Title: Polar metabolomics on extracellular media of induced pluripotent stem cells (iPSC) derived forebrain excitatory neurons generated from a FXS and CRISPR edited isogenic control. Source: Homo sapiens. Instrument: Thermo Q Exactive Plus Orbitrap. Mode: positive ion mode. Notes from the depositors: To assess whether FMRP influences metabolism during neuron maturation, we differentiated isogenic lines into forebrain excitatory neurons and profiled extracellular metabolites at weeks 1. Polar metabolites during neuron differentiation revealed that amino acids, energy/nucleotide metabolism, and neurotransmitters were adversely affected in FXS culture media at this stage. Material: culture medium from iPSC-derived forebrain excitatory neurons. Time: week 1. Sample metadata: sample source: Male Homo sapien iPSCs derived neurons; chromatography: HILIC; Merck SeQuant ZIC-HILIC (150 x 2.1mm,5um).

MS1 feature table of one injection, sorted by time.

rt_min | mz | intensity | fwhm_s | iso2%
6.25 | 173.071 | 1.8e5 | 33 | -
6.25 | 215.081 | 9.4e4 | 20 | -
6.25 | 184.072 | 7.9e4 | 19 | -
6.25 | 137.107 | 6.9e4 | 29 | -
6.25 | 139.098 | 6.7e4 | 30 | -
6.25 | 201.102 | 5.0e4 | 12 | -
6.25 | 183.113 | 4.5e4 | 17 | -
6.25 | 152.107 | 4.3e4 | 7 | -
6.25 | 233.036 | 4.2e4 | 13 | -
6.28 | 129.066 | 1.3e5 | 30 | -
6.28 | 125.038 | 1.2e5 | 26 | -
6.28 | 160.060 | 8.6e4 | 13 | -
6.28 | 124.041 | 7.5e4 | 32 | -
6.28 | 105.074 | 7.3e4 | 29 | -
6.28 | 165.077 | 5.9e4 | 19 | -
6.28 | 200.128 | 5.6e4 | 20 | -
6.28 | 175.144 | 5.2e4 | 12 | -
6.28 | 164.082 | 5.0e4 | 29 | -
6.28 | 477.162 | 4.2e4 | 10 | -
6.28 | 171.055 | 4.0e4 | 20 | -
6.30 | 128.954 | 4.0e5 | 10 | -
6.30 | 113.071 | 3.8e5 | 36 | -
6.30 | 122.071 | 2.0e5 | 45 | -
6.30 | 141.066 | 1.8e5 | 45 | -
6.30 | 153.102 | 1.6e5 | 40 | -
6.30 | 163.098 | 1.3e5 | 32 | -
6.30 | 101.071 | 1.2e5 | 30 | -
6.30 | 154.097 | 1.2e5 | 29 | -
6.30 | 133.076 | 1.1e5 | 30 | -
6.30 | 152.082 | 1.1e5 | 33 | -
6.30 | 203.081 | 1.1e5 | 23 | -
6.30 | 149.082 | 9.8e4 | 33 | -
6.30 | 187.108 | 8.8e4 | 29 | -
6.30 | 87.056 | 7.2e4 | 23 | -
6.30 | 428.275 | 6.8e4 | 16 | -
6.30 | 138.103 | 6.6e4 | 23 | -
6.30 | 245.056 | 6.4e4 | 29 | -
6.30 | 167.082 | 5.2e4 | 25 | -
6.30 | 137.984 | 5.0e4 | 7 | -
6.30 | 108.064 | 4.8e4 | 17 | -
6.32 | 199.087 | 2.2e5 | 27 | -
6.32 | 143.082 | 1.8e5 | 40 | -
6.32 | 141.102 | 1.7e5 | 42 | -
6.32 | 330.061 | 1.3e5 | 36 | -
6.32 | 135.092 | 1.3e5 | 37 | -
6.32 | 141.051 | 9.4e4 | 32 | -
6.32 | 405.199 | 9.4e4 | 22 | -
6.32 | 185.071 | 8.5e4 | 23 | -
6.32 | 282.119 | 7.9e4 | 12 | -
6.32 | 213.066 | 7.7e4 | 17 | -
6.32 | 150.103 | 7.0e4 | 29 | -
6.32 | 212.033 | 6.5e4 | 9 | -
6.32 | 128.107 | 6.1e4 | 27 | -
6.32 | 100.051 | 5.4e4 | 19 | -
6.32 | 144.113 | 5.3e4 | 25 | -
6.32 | 155.093 | 4.8e4 | 19 | -
6.32 | 176.066 | 4.3e4 | 10 | -
6.32 | 177.095 | 4.0e4 | 12 | -
6.35 | 146.980 | 4.4e5 | 12 | -
6.35 | 443.195 | 4.0e5 | 6 | -
6.35 | 156.991 | 3.6e5 | 10 | -
6.35 | 149.023 | 3.3e5 | 36 | -
6.35 | 123.055 | 3.0e5 | 40 | -
6.35 | 198.087 | 3.0e5 | 6 | -
6.35 | 342.169 | 2.5e5 | 4 | -
6.35 | 103.055 | 2.3e5 | 12 | -
6.35 | 158.096 | 2.2e5 | 43 | -
6.35 | 134.106 | 2.1e5 | 9 | -
6.35 | 164.067 | 2.1e5 | 32 | -
6.35 | 146.081 | 1.8e5 | 36 | -
6.35 | 158.986 | 1.7e5 | 6 | -
6.35 | 155.154 | 1.7e5 | 6 | -
6.35 | 279.159 | 1.4e5 | 32 | -
6.35 | 168.077 | 1.3e5 | 29 | -
6.35 | 157.988 | 1.3e5 | 9 | -
6.35 | 125.082 | 1.2e5 | 43 | -
6.35 | 119.086 | 1.0e5 | 36 | -
6.35 | 312.195 | 1.0e5 | 13 | -
6.35 | 152.071 | 9.9e4 | 26 | -
6.35 | 213.160 | 9.9e4 | 26 | -
6.35 | 302.114 | 9.0e4 | 7 | -
6.35 | 210.134 | 8.4e4 | 27 | -
6.35 | 94.066 | 7.6e4 | 20 | -
6.35 | 108.069 | 7.0e4 | 26 | -
6.35 | 105.066 | 6.9e4 | 16 | -
6.35 | 261.031 | 6.7e4 | 27 | -
6.35 | 158.081 | 6.7e4 | 27 | -
6.35 | 183.149 | 5.6e4 | 23 | -
6.35 | 109.101 | 5.3e4 | 14 | -
6.35 | 416.373 | 5.2e4 | 17 | -
6.35 | 209.103 | 5.2e4 | 13 | -
6.35 | 138.091 | 5.1e4 | 16 | -
6.35 | 201.160 | 5.1e4 | 14 | -
6.35 | 140.071 | 4.7e4 | 9 | -
6.35 | 175.090 | 4.5e4 | 19 | -
6.37 | 162.112 | 3.5e5 | 16 | -
6.37 | 145.134 | 3.4e5 | 50 | -
6.37 | 329.064 | 1.6e5 | 33 | -
6.37 | 206.025 | 1.6e5 | 32 | -
6.37 | 216.066 | 1.3e5 | 40 | -
6.37 | 228.232 | 1.1e5 | 42 | -
6.37 | 148.087 | 9.9e4 | 35 | -
6.37 | 126.055 | 7.9e4 | 23 | -
6.37 | 137.071 | 7.6e4 | 16 | -
6.37 | 89.071 | 7.2e4 | 27 | -
6.37 | 147.055 | 6.7e4 | 23 | -
6.37 | 97.040 | 6.1e4 | 22 | -
6.37 | 589.193 | 6.1e4 | 14 | -
6.37 | 181.097 | 5.7e4 | 14 | -
6.37 | 265.111 | 5.2e4 | 12 | -
6.37 | 181.108 | 4.8e4 | 23 | -
6.37 | 191.081 | 4.7e4 | 26 | -
6.37 | 201.066 | 4.6e4 | 7 | -
6.37 | 210.124 | 4.4e4 | 14 | -
6.37 | 225.123 | 4.2e4 | 16 | -
6.37 | 236.149 | 3.6e4 | 9 | -
6.40 | 139.018 | 4.0e5 | 49 | -
6.40 | 128.954 | 3.5e5 | 7 | -
6.40 | 294.599 | 3.2e5 | 14 | -
6.40 | 145.097 | 2.1e5 | 57 | -
6.40 | 84.081 | 1.9e5 | 49 | -
6.40 | 85.077 | 1.5e5 | 30 | -
6.40 | 139.087 | 1.4e5 | 45 | -
6.40 | 76.076 | 1.4e5 | 46 | -
6.40 | 151.098 | 1.2e5 | 30 | -
6.40 | 128.082 | 1.0e5 | 30 | -
6.40 | 220.040 | 1.0e5 | 17 | -
6.40 | 221.074 | 9.2e4 | 13 | -
6.40 | 166.098 | 9.0e4 | 30 | -
6.40 | 161.071 | 7.2e4 | 22 | -
6.40 | 161.092 | 6.6e4 | 35 | -
6.40 | 284.197 | 5.3e4 | 20 | -
6.40 | 178.098 | 4.4e4 | 13 | -
6.40 | 198.149 | 4.2e4 | 7 | -
6.42 | 130.086 | 4.7e5 | 23 | -
6.42 | 176.092 | 4.5e5 | 17 | -
6.42 | 81.045 | 3.0e5 | 99 | -
6.42 | 136.087 | 1.8e5 | 32 | -
6.42 | 237.052 | 8.1e4 | 7 | -
6.42 | 202.043 | 7.0e4 | 9 | -
6.42 | 232.040 | 6.8e4 | 25 | -
6.42 | 96.064 | 6.4e4 | 23 | -
6.42 | 423.182 | 4.3e4 | 16 | -
6.44 | 111.092 | 4.2e5 | 52 | -
6.44 | 115.123 | 4.2e5 | 36 | -
6.44 | 130.123 | 3.2e5 | 67 | -
6.44 | 193.134 | 2.4e5 | 60 | -
6.44 | 588.190 | 2.4e5 | 14 | -
6.44 | 372.319 | 1.6e5 | 47 | -
6.44 | 189.123 | 1.4e5 | 17 | -
6.44 | 212.106 | 1.4e5 | 29 | -
6.44 | 114.066 | 1.3e5 | 33 | -
6.44 | 228.086 | 1.2e5 | 16 | -
6.44 | 138.066 | 1.1e5 | 35 | -
6.44 | 142.123 | 1.1e5 | 27 | -
6.44 | 89.108 | 9.2e4 | 35 | -
6.44 | 161.096 | 9.0e4 | 30 | -
6.44 | 172.133 | 8.2e4 | 36 | -
6.44 | 170.065 | 7.3e4 | 13 | -
6.44 | 175.098 | 7.1e4 | 36 | -
6.44 | 195.113 | 4.3e4 | 6 | -
6.47 | 172.116 | 3.5e5 | 52 | -
6.47 | 140.082 | 2.5e5 | 35 | -
6.47 | 121.076 | 1.7e5 | 35 | -
6.47 | 188.128 | 1.6e5 | 22 | -
6.47 | 241.154 | 1.4e5 | 43 | -
6.47 | 207.107 | 1.4e5 | 25 | -
6.47 | 212.087 | 1.3e5 | 12 | -
6.47 | 134.071 | 9.0e4 | 27 | -
6.47 | 126.103 | 8.1e4 | 26 | -
6.47 | 131.082 | 8.0e4 | 26 | -
6.47 | 167.093 | 7.0e4 | 32 | -
6.47 | 373.138 | 6.9e4 | 9 | -
6.47 | 126.074 | 6.9e4 | 16 | -
6.47 | 123.092 | 6.8e4 | 29 | -
6.47 | 218.102 | 6.4e4 | 36 | -
6.47 | 98.097 | 4.8e4 | 17 | -
6.47 | 227.103 | 3.4e4 | 7 | -
6.49 | 131.061 | 9.9e4 | 35 | -
6.49 | 180.102 | 9.2e4 | 40 | -
6.52 | 222.116 | 3.4e5 | 19 | -
6.52 | 336.120 | 1.5e5 | 14 | -
6.52 | 418.177 | 1.0e5 | 13 | -
6.52 | 313.175 | 8.5e4 | 39 | -
6.52 | 105.070 | 5.2e4 | 9 | -
6.54 | 314.138 | 4.0e5 | 16 | -
6.54 | 118.096 | 2.4e5 | 13 | -
6.54 | 405.116 | 1.3e5 | 13 | -
6.54 | 121.094 | 8.9e4 | 10 | -
6.54 | 488.394 | 6.8e4 | 13 | -
6.54 | 172.170 | 5.1e4 | 25 | -
6.56 | 245.161 | 2.6e5 | 17 | -
6.56 | 100.076 | 2.3e5 | 47 | -
6.56 | 320.143 | 1.7e5 | 13 | -
6.56 | 500.296 | 1.2e5 | 16 | -
6.56 | 383.217 | 1.0e5 | 39 | -
6.56 | 128.090 | 8.9e4 | 23 | -
6.56 | 271.129 | 7.3e4 | 11 | -
6.59 | 374.213 | 2.9e5 | 11 | -
6.59 | 356.218 | 1.9e5 | 17 | -
